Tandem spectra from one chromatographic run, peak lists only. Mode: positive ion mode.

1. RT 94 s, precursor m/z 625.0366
393.9709 / 27
455.9853 / 21
475.9922 / 26
477.9895 / 45
540.0065 / 116
558.0161 / 37
622.0289 / 1000
623.0320 / 192

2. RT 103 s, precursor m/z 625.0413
393.9689 / 28
455.9861 / 24
475.9934 / 28
477.9885 / 47
540.0048 / 121
541.0102 / 23
558.0176 / 41
622.0284 / 1000
623.0314 / 195

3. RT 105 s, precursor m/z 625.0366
393.9698 / 25
455.9853 / 22
475.9922 / 30
477.9896 / 52
540.0062 / 114
558.0149 / 33
622.0287 / 1000
623.0316 / 188

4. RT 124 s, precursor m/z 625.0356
393.9694 / 28
455.9866 / 22
475.9919 / 27
477.9883 / 41
540.0067 / 118
558.0170 / 31
622.0286 / 1000
623.0308 / 180

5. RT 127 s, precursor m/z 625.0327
393.9683 / 26
455.9859 / 21
475.9920 / 25
477.9879 / 42
540.0052 / 116
558.0154 / 32
622.0283 / 1000
623.0318 / 196

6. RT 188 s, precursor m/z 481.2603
72.0806 / 64
110.0732 / 43
120.0782 / 105
130.0648 / 61
136.0726 / 79
173.1294 / 49
175.0887 / 43
481.2610 / 1000

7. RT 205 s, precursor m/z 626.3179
86.0952 / 33
228.1317 / 32
351.9548 / 22
394.9713 / 25
412.2525 / 21
476.9977 / 23
478.9929 / 30
540.0098 / 26
541.0080 / 101
559.0152 / 35
622.0269 / 34
623.0317 / 1000
624.0352 / 358

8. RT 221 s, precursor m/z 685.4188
86.0968 / 244
184.0701 / 99
187.1404 / 256
197.1274 / 65
201.1210 / 177
202.0794 / 245
213.0507 / 67
215.1367 / 497
230.0746 / 1000
245.1867 / 83
298.1348 / 97
312.1566 / 91
315.1631 / 111
326.1370 / 76
330.1624 / 79
343.1584 / 575
344.1592 / 72
346.2298 / 93
357.1782 / 74
409.1700 / 144
411.2198 / 79
426.1968 / 464
427.1917 / 114
444.2060 / 360
445.2121 / 140
529.2990 / 80
539.2838 / 160
557.2886 / 131

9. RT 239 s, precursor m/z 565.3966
120.0793 / 54
562.2637 / 266
563.2479 / 56
563.3550 / 66
565.3947 / 1000

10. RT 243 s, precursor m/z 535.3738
84.0806 / 54
126.0206 / 52
129.1026 / 78
130.0865 / 58
147.1112 / 129
148.0020 / 1000
307.2468 / 35
319.2438 / 37
335.2392 / 50
337.2503 / 51
353.2458 / 32
359.2328 / 40
377.2471 / 38
395.2573 / 88
413.2652 / 93
462.2616 / 52
463.2715 / 34
480.2810 / 42
484.2467 / 150
485.2504 / 43
499.3469 / 58
502.2607 / 319
503.2592 / 39
517.3661 / 154
518.3641 / 56
519.4293 / 40
520.2668 / 121
535.3757 / 436

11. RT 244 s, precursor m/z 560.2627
157.1277 / 21
506.2280 / 28
524.2391 / 20
540.2344 / 20
557.2530 / 19
558.2399 / 47
560.2631 / 1000

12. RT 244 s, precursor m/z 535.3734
84.0798 / 38
126.0197 / 91
130.0857 / 43
147.1139 / 56
148.0014 / 1000
149.0036 / 26
159.1174 / 35
161.1304 / 26
199.1441 / 28
243.1286 / 32
274.1211 / 25
337.2505 / 35
377.2554 / 27
394.2721 / 30
395.2577 / 37
413.2608 / 62
414.2762 / 25
462.2678 / 64
463.2697 / 38
480.2744 / 30
484.2510 / 140
501.3576 / 33
502.2613 / 301
503.2542 / 61
519.3804 / 32
520.2645 / 179
521.2746 / 28
535.3741 / 92

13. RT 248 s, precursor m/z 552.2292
148.0009 / 27
534.2186 / 75
535.2231 / 47
536.2559 / 41
552.2287 / 1000

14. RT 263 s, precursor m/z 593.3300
86.0971 / 29
511.2264 / 29
593.3301 / 1000

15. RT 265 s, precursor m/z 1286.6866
272.1590 / 67
284.1386 / 177
383.2074 / 242
385.2499 / 122
389.2005 / 72
415.1814 / 56
511.2653 / 120
516.2806 / 169
517.2963 / 68
560.2692 / 59
613.3326 / 76
640.3127 / 145
641.3124 / 119
767.4270 / 55
768.4554 / 66
771.4055 / 1000
772.4108 / 450
773.4030 / 70
799.4084 / 68
800.4191 / 59
870.4931 / 57
898.4866 / 245
899.4943 / 157
900.4936 / 70
902.4470 / 98
1155.5989 / 114
1156.6025 / 110
1286.6873 / 641

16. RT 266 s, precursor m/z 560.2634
337.2495 / 45
338.2534 / 30
504.2119 / 40
506.2327 / 60
524.2412 / 52
557.2477 / 27
558.2327 / 51
558.2952 / 31
560.2635 / 1000

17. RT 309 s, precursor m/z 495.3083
433.2293 / 39
495.3087 / 1000

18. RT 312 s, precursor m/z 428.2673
107.0831 / 27
119.0824 / 45
131.0839 / 26
145.1001 / 43
147.1153 / 40
159.1139 / 58
161.1306 / 44
171.1147 / 25
185.1298 / 48
199.1458 / 58
213.1617 / 76
227.1421 / 31
227.1774 / 35
241.1923 / 39
245.1517 / 92
247.1663 / 62
254.2014 / 29
259.1661 / 37
261.1855 / 32
319.2398 / 29
337.2532 / 47
355.2612 / 1000
356.2641 / 317
357.2681 / 34
373.2723 / 109
393.2087 / 73
411.2192 / 124
412.2240 / 26

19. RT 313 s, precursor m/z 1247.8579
355.2623 / 40
373.2720 / 63
374.2755 / 31
426.3203 / 25
431.2760 / 1000
432.2797 / 259
433.2829 / 44
449.2867 / 34
632.4127 / 23
818.5864 / 20
839.5660 / 383
840.5696 / 204
841.5726 / 55
855.5327 / 31

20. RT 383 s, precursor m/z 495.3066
109.1003 / 61
124.9994 / 38
155.0100 / 40
184.0715 / 1000
185.0742 / 88
313.2743 / 201
314.2740 / 43
326.2636 / 50
493.2903 / 107
495.3056 / 548

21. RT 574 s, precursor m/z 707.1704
357.0697 / 75
707.1703 / 1000

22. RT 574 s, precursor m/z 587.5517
184.8887 / 73
284.8159 / 46
558.0068 / 51
587.5490 / 1000

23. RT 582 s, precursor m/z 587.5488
558.0234 / 12
585.4250 / 15
587.5482 / 1000

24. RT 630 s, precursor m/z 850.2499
73.0489 / 78
223.0580 / 221
225.0369 / 115
239.0884 / 67
266.9955 / 76
281.0500 / 121
282.0506 / 94
285.0085 / 354
286.0050 / 58
287.0103 / 59
297.0797 / 146
299.0592 / 333
300.0655 / 64
301.0601 / 64
342.0089 / 104
355.0680 / 1000
356.0663 / 381
357.0622 / 201
359.0261 / 466
360.0269 / 120
371.1001 / 438
372.1050 / 78
373.0922 / 143
415.0404 / 65
429.0872 / 389
430.0887 / 138
445.1160 / 93
446.1190 / 103

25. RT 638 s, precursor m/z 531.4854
307.1165 / 65
363.1730 / 82
363.7855 / 128
406.7900 / 48
408.7826 / 92
453.7875 / 49
529.4133 / 59
531.4872 / 1000

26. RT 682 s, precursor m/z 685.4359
559.5234 / 6
685.4375 / 1000

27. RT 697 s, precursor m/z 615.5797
560.5212 / 51
615.5794 / 1000

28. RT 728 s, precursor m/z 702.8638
90.9761 / 86
158.9628 / 184
226.9495 / 1000
227.9518 / 57
228.9558 / 24
294.9397 / 31
362.9244 / 152
430.9102 / 102

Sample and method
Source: Mus musculus
Mass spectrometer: maXis
Study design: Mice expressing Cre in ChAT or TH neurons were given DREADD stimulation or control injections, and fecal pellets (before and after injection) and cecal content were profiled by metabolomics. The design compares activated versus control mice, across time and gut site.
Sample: genotype: ChAT-Cre; method: C18 UHPLC maXis positive; treatment: DREADD stimulation; time: post-injection day 10; latitude and longitude as deposited: 34.15 N, 118.14 W; extract: 50% methanol; material: cecal content
Study: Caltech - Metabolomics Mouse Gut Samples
